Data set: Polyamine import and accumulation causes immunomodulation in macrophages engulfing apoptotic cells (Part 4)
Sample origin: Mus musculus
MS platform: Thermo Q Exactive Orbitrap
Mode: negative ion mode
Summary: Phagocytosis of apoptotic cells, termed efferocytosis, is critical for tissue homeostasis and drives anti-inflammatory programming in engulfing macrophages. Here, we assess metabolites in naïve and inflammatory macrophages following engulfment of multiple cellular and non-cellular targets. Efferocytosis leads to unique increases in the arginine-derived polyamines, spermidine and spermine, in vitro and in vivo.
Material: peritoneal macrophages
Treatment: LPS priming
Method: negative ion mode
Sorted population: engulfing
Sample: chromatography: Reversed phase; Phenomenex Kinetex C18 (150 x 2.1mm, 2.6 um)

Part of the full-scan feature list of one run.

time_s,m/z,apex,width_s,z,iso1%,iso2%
9,116.927,3.6e6,2,-,-,-
9,112.984,1.7e6,4,-,-,-
9,75.007,3.4e5,2,-,-,-
13,112.984,1.7e6,5,-,-,-
15,116.927,3.4e6,5,-,-,-
15,68.013,5.7e5,11,-,-,-
16,103.013,1.7e6,19,-,-,-
17,117.927,4.0e5,8,-,-,-
19,75.007,3.5e5,5,-,-,-
20,112.984,1.7e6,4,-,-,-
20,117.927,3.8e5,4,-,-,-
24,116.927,3.4e6,5,-,-,-
24,75.007,3.7e5,6,-,-,-
26,116.927,3.4e6,2,1,0,-
28,116.927,3.3e6,4,-,-,-
28,112.984,1.8e6,5,-,-,-
28,106.040,2.9e5,12,-,-,-
28,84.989,2.8e5,11,-,-,-
29,141.015,5.8e5,7,-,-,-
29,117.927,4.0e5,4,-,-,-
30,75.007,3.7e5,10,-,-,-
31,344.005,1.5e6,2,1,5,-
31,171.498,1.0e6,2,2,11,-
31,368.984,5.6e5,2,-,-,-
31,68.013,5.6e5,11,-,-,-
31,342.997,2.6e5,2,-,-,-
31,370.980,2.3e5,1,-,-,-
31,164.010,2.3e7,1,-,-,-
31,347.002,1.1e7,5,1,9,38
31,172.997,9.6e6,6,1,2,5
31,173.994,3.6e6,6,2,12,-
31,96.968,3.4e6,1,-,-,-
31,173.498,9.2e5,6,2,16,-
31,350.995,5.6e5,4,-,-,-
31,352.996,3.9e5,4,-,-,-
31,695.013,3.3e5,2,1,34,82
31,351.012,3.2e5,2,1,12,-
31,78.957,1.4e6,1,-,-,-
31,343.994,1.3e6,4,1,10,14
31,677.040,3.6e5,2,1,27,42
32,96.959,1.0e6,3,-,-,-
32,174.946,3.1e5,6,-,-,-
32,164.956,2.2e5,2,-,-,-
32,448.988,2.0e5,4,-,-,-
32,338.988,1.8e6,4,1,7,3
32,318.511,2.1e5,3,-,-,-
33,134.893,3.6e6,6,-,-,-
33,136.890,1.1e6,6,-,-,-
33,757.044,4.0e5,3,1,22,-
33,659.067,3.2e5,3,1,22,-
33,164.010,5.6e7,2,2,11,-
33,329.030,1.0e7,5,1,11,2
33,427.006,3.9e6,5,1,13,3
33,378.018,6.0e5,3,1,9,-
33,320.062,2.6e5,3,-,-,-
33,291.083,2.7e7,4,1,11,2
33,78.957,1.0e7,2,-,-,-
33,444.979,1.5e6,6,1,14,-
33,133.013,1.4e6,2,-,-,-
33,524.983,1.4e6,5,1,13,4
33,166.007,1.4e6,3,2,11,-
33,289.067,1.3e6,4,1,11,14
33,261.072,1.2e6,4,1,11,-
33,184.985,1.1e6,5,-,-,-
33,168.989,1.0e6,6,-,-,-
33,268.870,8.4e5,5,-,-,-
33,201.087,7.5e5,4,1,8,-
33,206.869,6.7e5,5,-,-,-
33,351.997,6.7e5,6,-,-,-
33,208.866,4.9e5,5,-,-,-
33,233.077,3.8e5,4,1,10,-
33,135.893,3.6e5,6,-,-,-
33,165.008,3.2e5,4,2,29,-
33,164.509,3.1e5,4,-,-,-
33,157.097,3.0e5,4,-,-,-
33,215.066,2.9e5,5,-,-,-
33,389.050,2.8e5,2,-,-,-
33,353.995,2.7e5,5,-,-,-
33,245.077,2.1e5,3,-,-,-
33,855.021,2.0e5,3,1,28,-
34,96.968,8.8e7,2,-,-,-
34,174.040,1.5e6,4,1,7,-
34,168.835,5.4e5,4,-,-,-
34,172.829,4.2e5,4,1,11,42
34,145.037,3.1e5,3,-,-,-
34,270.867,2.9e5,5,-,-,-
34,194.937,1.2e6,4,-,-,-
34,170.832,7.6e5,5,-,-,-
34,229.011,3.4e5,5,-,-,-
35,147.029,2.8e5,5,-,-,-
35,78.957,1.8e7,4,-,-,-
35,85.028,1.1e6,2,-,-,-
35,164.018,2.1e5,2,-,-,-
35,96.968,1.5e8,1,-,-,-
35,132.945,3.1e7,3,-,-,-
35,389.060,2.2e6,5,1,12,3
35,191.019,2.1e6,5,-,-,-
35,542.956,9.9e5,5,1,16,39
35,446.974,6.4e5,6,-,-,-
35,640.933,6.2e5,4,-,-,-
35,622.960,5.5e5,5,1,12,-
35,720.937,2.6e5,5,1,15,-
36,132.029,1.6e6,5,1,5,-
36,526.823,1.1e6,3,-,-,-
36,624.800,1.1e6,3,-,-,-
36,117.018,7.8e5,5,-,-,-
36,428.847,7.2e5,4,-,-,-
36,330.870,4.9e5,4,-,-,-
36,266.967,2.9e5,3,-,-,-
36,124.965,2.9e5,3,-,-,-
36,722.777,2.7e5,3,-,-,-
36,642.928,2.6e5,4,1,25,-
36,366.846,2.5e5,5,-,-,-
36,122.034,2.2e5,4,-,-,-
36,390.900,2.6e6,2,-,-,-
36,123.968,4.5e5,4,-,-,-
36,586.853,2.7e5,2,-,-,-
36,194.945,5.2e7,3,1,0,2
36,176.935,2.3e7,3,1,0,1
36,78.957,1.8e7,3,-,-,-
36,292.923,1.3e7,3,-,-,-
36,122.968,8.2e6,4,-,-,-
36,129.018,4.5e6,3,1,5,-
36,85.028,1.8e6,2,1,5,-
36,103.013,1.8e6,2,-,-,-
36,488.876,8.1e5,2,-,-,-
36,158.924,5.6e5,3,-,-,-
36,510.858,5.1e5,2,-,-,-
36,294.927,3.6e5,2,-,-,-
36,111.018,2.7e5,5,-,-,-
37,96.968,1.6e8,2,1,0,1
37,314.905,2.6e6,2,-,-,-
37,146.045,1.9e6,5,-,-,-
37,412.882,1.6e6,2,-,-,-
37,196.894,6.4e5,5,-,-,-
37,140.010,4.6e5,3,-,-,-
37,608.835,2.3e5,2,-,-,-
37,132.945,4.9e7,2,-,-,-
37,134.942,1.6e7,3,-,-,-
37,216.928,3.7e6,2,-,-,-
37,94.923,1.1e6,1,-,-,-
37,198.917,7.9e5,2,-,-,-
37,434.863,3.2e5,1,-,-,-
37,532.840,2.8e5,1,-,-,-
37,154.927,1.9e7,1,-,-,-
37,156.924,6.6e6,1,-,-,-
37,274.887,2.1e6,1,-,-,-
37,136.916,1.2e6,1,-,-,-
37,144.868,1.1e6,1,-,-,-
37,146.865,1.1e6,2,-,-,-
37,70.944,9.8e5,2,-,-,-
37,72.942,7.0e5,2,-,-,-
37,142.971,6.3e5,1,-,-,-
37,140.974,6.0e5,1,-,-,-
37,87.971,5.3e5,2,-,-,-
37,200.931,5.2e5,1,-,-,-
37,252.905,4.1e5,1,-,-,-
37,138.913,4.0e5,1,-,-,-
37,195.975,3.9e5,1,-,-,-
37,89.968,2.9e5,2,-,-,-
37,148.862,2.9e5,1,-,-,-
37,193.978,2.8e5,1,-,-,-
37,144.969,2.3e5,1,-,-,-
37,351.012,2.3e5,1,-,-,-
37,368.984,2.0e5,1,-,-,-
38,212.886,5.6e6,1,-,-,-
38,270.845,2.1e6,1,-,-,-
38,272.842,2.0e6,1,-,-,-
38,330.801,1.5e6,1,-,-,-
38,80.973,1.3e6,3,-,-,-
38,82.970,6.2e5,3,-,-,-
38,250.860,6.2e5,1,-,-,-
38,164.839,3.5e5,1,-,-,-
38,252.857,2.3e5,1,-,-,-
38,92.926,9.6e7,1,-,-,-
38,268.801,2.1e7,1,-,-,-
38,270.798,1.3e7,1,-,-,-
38,266.804,1.3e7,1,-,-,-
38,150.885,1.2e7,1,-,-,-
38,152.882,1.2e7,1,-,-,-
38,210.841,9.6e6,1,-,-,-
38,208.844,6.9e6,1,-,-,-
38,326.759,6.2e6,1,-,-,-
38,328.756,5.1e6,1,-,-,-
38,212.839,4.6e6,1,-,-,-
38,272.795,4.2e6,1,-,-,-
38,154.879,4.0e6,1,-,-,-
38,386.715,3.9e6,1,-,-,-
38,384.718,3.9e6,1,-,-,-
38,444.673,3.3e6,1,-,-,-
38,324.762,3.2e6,1,-,-,-
38,330.753,2.2e6,1,-,-,-
38,103.013,2.1e6,8,-,-,-
38,343.994,1.8e6,2,1,10,-
38,234.868,8.4e5,1,-,-,-
38,110.897,7.1e5,2,-,-,-
38,236.865,4.9e5,2,-,-,-
38,94.926,4.3e5,1,-,-,-
38,352.783,3.8e5,1,-,-,-
38,294.824,3.5e5,1,-,-,-
